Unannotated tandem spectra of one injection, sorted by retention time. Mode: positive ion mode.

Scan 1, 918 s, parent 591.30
BEGIN PEAKS
peak 321.1690 100
peak 146.9815 89
peak 149.0231 87
peak 531.2474 82
peak 235.0961 67
peak 407.2549 53
peak 532.2508 35
peak 322.1726 27
peak 86.0969 22
peak 408.2583 21
END PEAKS

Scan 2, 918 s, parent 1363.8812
BEGIN PEAKS
peak 1363.8831 100
peak 709.4470 21
peak 677.4227 7
peak 710.4521 7
peak 104.1075 6
peak 873.5317 5
peak 445.2329 3
peak 513.3448 3
peak 1167.7666 3
peak 184.0734 1
END PEAKS

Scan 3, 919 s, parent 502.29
BEGIN PEAKS
peak 445.2320 100
peak 325.2731 48
peak 120.9662 29
peak 446.2352 23
peak 184.0732 12
peak 326.2765 9
peak 347.2549 8
peak 72.0815 7
peak 178.0238 5
peak 502.2882 5
END PEAKS

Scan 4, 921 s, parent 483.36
BEGIN PEAKS
peak 184.0731 100
peak 104.1073 58
peak 464.3130 10
peak 185.0767 6
peak 343.2830 5
peak 105.1104 4
peak 285.2422 4
peak 86.0969 4
END PEAKS

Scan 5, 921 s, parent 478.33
BEGIN PEAKS
peak 168.0782 100
peak 325.2731 37
peak 184.0732 21
peak 478.3279 16
peak 434.2362 14
peak 337.2737 11
peak 460.3181 9
peak 169.0814 5
peak 185.0774 5
peak 104.1075 4
END PEAKS

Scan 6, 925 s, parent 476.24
BEGIN PEAKS
peak 433.2319 100
peak 184.0732 45
peak 434.2354 24
peak 415.2212 19
peak 313.2732 8
peak 416.2243 5
peak 419.2144 4
peak 166.0628 4
peak 164.0079 3
peak 120.9661 3
END PEAKS

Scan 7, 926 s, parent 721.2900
BEGIN PEAKS
peak 409.0231 100
peak 237.0094 35
peak 549.4872 30
peak 391.0130 17
peak 721.2884 17
peak 564.5059 16
peak 565.5099 15
peak 313.2727 13
peak 329.0555 13
peak 550.4902 11
END PEAKS

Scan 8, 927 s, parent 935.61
BEGIN PEAKS
peak 184.0731 100
peak 104.1072 73
peak 482.3232 59
peak 325.2730 20
peak 464.3119 14
peak 326.2768 13
peak 483.3266 11
peak 92.0992 6
peak 146.9813 4
peak 105.1105 3
END PEAKS

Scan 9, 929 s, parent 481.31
BEGIN PEAKS
peak 184.0730 100
peak 104.1072 62
peak 325.2729 18
peak 464.3127 13
peak 326.2759 6
peak 86.0969 4
END PEAKS

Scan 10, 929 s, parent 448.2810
BEGIN PEAKS
peak 405.2368 100
peak 406.2397 20
peak 387.2252 17
peak 448.2801 7
peak 388.2283 3
peak 391.3659 3
END PEAKS

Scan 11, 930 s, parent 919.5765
BEGIN PEAKS
peak 313.2730 100
peak 325.2731 70
peak 314.2767 17
peak 104.1074 16
peak 326.2766 12
peak 436.2819 11
peak 184.0733 9
peak 454.2915 8
peak 146.9814 7
peak 448.2797 3
END PEAKS

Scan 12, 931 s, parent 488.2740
BEGIN PEAKS
peak 445.2314 100
peak 446.2346 22
peak 427.2208 19
peak 325.2730 16
peak 488.2782 9
peak 120.9662 8
peak 73.0290 6
peak 164.0081 5
peak 428.2241 4
peak 195.0027 4
END PEAKS

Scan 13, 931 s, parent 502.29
BEGIN PEAKS
peak 445.2318 100
peak 446.2350 23
peak 427.2213 20
peak 184.0731 11
peak 104.1073 10
peak 325.2730 10
peak 120.9662 6
peak 428.2252 5
peak 72.0814 3
END PEAKS

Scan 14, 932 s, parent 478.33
BEGIN PEAKS
peak 168.0782 100
peak 325.2727 26
peak 478.3291 23
peak 104.1073 22
peak 434.2359 15
peak 460.3174 13
peak 184.0731 13
peak 337.2732 10
peak 169.0816 6
peak 461.3239 4
END PEAKS

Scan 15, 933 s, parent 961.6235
BEGIN PEAKS
peak 184.0731 100
peak 482.3220 48
peak 104.1073 48
peak 325.2732 18
peak 326.2765 13
peak 464.3123 13
peak 483.3246 10
peak 185.0766 5
peak 76.0762 4
peak 86.0968 3
END PEAKS

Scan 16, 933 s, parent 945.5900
BEGIN PEAKS
peak 325.2731 100
peak 480.3067 19
peak 326.2766 17
peak 462.3000 12
peak 76.0763 9
peak 184.0730 5
peak 104.1074 4
peak 156.0417 4
peak 481.3127 4
peak 230.0786 3
END PEAKS

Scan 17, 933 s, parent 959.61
BEGIN PEAKS
peak 325.2730 100
peak 480.3076 51
peak 462.2973 23
peak 326.2764 18
peak 481.3108 11
peak 184.0732 6
peak 463.2992 4
END PEAKS

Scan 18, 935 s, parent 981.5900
BEGIN PEAKS
peak 445.2318 100
peak 427.2214 30
peak 502.2897 21
peak 446.2353 17
peak 428.2248 5
peak 104.1072 4
peak 503.2945 4
END PEAKS

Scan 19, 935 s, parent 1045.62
BEGIN PEAKS
peak 507.2477 100
peak 566.3210 74
peak 508.2512 20
peak 567.3249 20
peak 146.9816 9
peak 184.0730 9
peak 383.2546 8
peak 530.3218 3
END PEAKS

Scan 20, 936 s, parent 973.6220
BEGIN PEAKS
peak 184.0731 100
peak 104.1072 18
peak 494.3223 18
peak 476.3119 5
peak 86.0969 4
peak 495.3285 4
peak 185.0770 4
peak 508.3402 3
END PEAKS

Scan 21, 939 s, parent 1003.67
BEGIN PEAKS
peak 184.0732 100
peak 513.3022 12
peak 104.1073 11
peak 524.2722 7
peak 449.2025 6
peak 185.0769 6
peak 181.9955 5
peak 514.3073 4
peak 508.3375 4
peak 524.3694 3
END PEAKS

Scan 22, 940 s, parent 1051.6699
BEGIN PEAKS
peak 184.0731 100
peak 104.1073 25
peak 544.3394 14
peak 508.3383 5
peak 185.0764 5
peak 86.0970 4
peak 526.3302 4
peak 545.3433 3
END PEAKS

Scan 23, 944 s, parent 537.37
BEGIN PEAKS
peak 184.0732 100
peak 104.1073 36
peak 520.3392 5
peak 86.0970 4
peak 185.0767 4
END PEAKS

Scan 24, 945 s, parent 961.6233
BEGIN PEAKS
peak 184.0731 100
peak 104.1073 36
peak 482.3216 22
peak 464.3130 7
peak 325.2722 7
peak 92.0993 6
peak 326.2775 6
peak 185.0771 5
peak 483.3290 5
peak 146.9821 4
END PEAKS

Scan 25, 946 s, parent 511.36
BEGIN PEAKS
peak 184.0732 100
peak 185.0768 26
peak 186.0776 18
peak 104.1073 11
peak 86.0969 4
END PEAKS

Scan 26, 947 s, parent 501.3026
BEGIN PEAKS
peak 501.3025 100
peak 445.2320 31
peak 427.2212 8
peak 325.2735 4
peak 120.9661 2
peak 184.0734 2
peak 359.3062 2
peak 104.1072 1
END PEAKS

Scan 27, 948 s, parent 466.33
BEGIN PEAKS
peak 325.2732 100
peak 294.3145 31
peak 168.0782 30
peak 326.2766 26
peak 312.3255 18
peak 466.3286 16
peak 448.3200 14
peak 155.0101 9
peak 295.3172 7
peak 311.2577 6
END PEAKS

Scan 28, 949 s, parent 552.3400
BEGIN PEAKS
peak 168.0782 100
peak 449.2165 18
peak 235.0960 16
peak 321.1692 14
peak 533.2792 10
peak 535.2801 9
peak 534.3448 7
peak 169.0818 4
peak 215.1276 4
peak 167.0335 3
END PEAKS

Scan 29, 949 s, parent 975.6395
BEGIN PEAKS
peak 184.0732 100
peak 104.1073 12
peak 496.3389 12
peak 185.0764 4
peak 86.0969 4
END PEAKS

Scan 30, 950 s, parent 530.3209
BEGIN PEAKS
peak 146.9816 100
peak 471.2473 60
peak 325.2732 38
peak 86.0969 21
peak 472.2508 16
peak 530.3220 10
peak 326.2762 9
peak 104.1071 5
peak 347.2557 5
peak 168.0781 4
END PEAKS

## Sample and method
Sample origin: Theonella swinhoei
Mass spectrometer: Q Exactive
Preparation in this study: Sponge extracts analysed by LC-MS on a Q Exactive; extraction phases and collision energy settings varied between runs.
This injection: material: sponge tissue
Study: Theonella swinhoei (white chemotype)
